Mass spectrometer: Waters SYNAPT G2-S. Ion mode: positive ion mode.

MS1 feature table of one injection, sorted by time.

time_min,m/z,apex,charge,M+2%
4.62,390.155,6.9e2,-,-
4.62,864.314,6.2e2,-,-
4.62,102.014,4.0e2,-,-
4.64,411.163,7.8e2,-,-
4.64,109.102,6.7e2,-,-
4.64,209.117,6.5e2,-,-
4.64,294.132,6.1e2,-,-
4.64,325.126,3.8e2,-,-
4.64,427.137,3.7e2,-,-
4.66,150.092,2.5e3,-,-
4.66,238.142,1.8e3,-,-
4.66,168.102,1.2e3,-,-
4.66,461.109,5.8e2,-,-
4.66,180.139,4.4e2,-,-
4.66,116.976,3.4e2,-,-
4.67,253.177,1.5e3,-,-
4.69,285.076,3.0e3,-,-
4.69,987.644,5.3e2,-,-
4.71,269.081,6.3e3,1,-
4.71,256.155,4.7e2,-,-
4.71,249.112,4.4e2,-,-
4.72,200.128,5.7e3,1,-
4.72,193.159,2.0e3,1,-
4.72,447.092,1.5e3,1,-
4.72,409.183,1.5e3,1,-
4.72,175.149,1.4e3,-,-
4.72,467.095,1.0e3,-,-
4.72,125.096,9.9e2,-,-
4.72,222.111,8.9e2,-,-
4.72,238.076,8.0e2,-,-
4.72,233.152,7.4e2,-,-
4.72,298.108,7.0e2,-,-
4.72,123.117,5.8e2,-,-
4.72,147.117,5.1e2,-,-
4.72,119.086,5.0e2,-,-
4.72,277.142,5.0e2,-,-
4.72,154.123,3.7e2,-,-
4.72,275.126,3.2e2,-,-
4.74,399.163,1.2e3,-,-
4.74,304.116,9.9e2,-,-
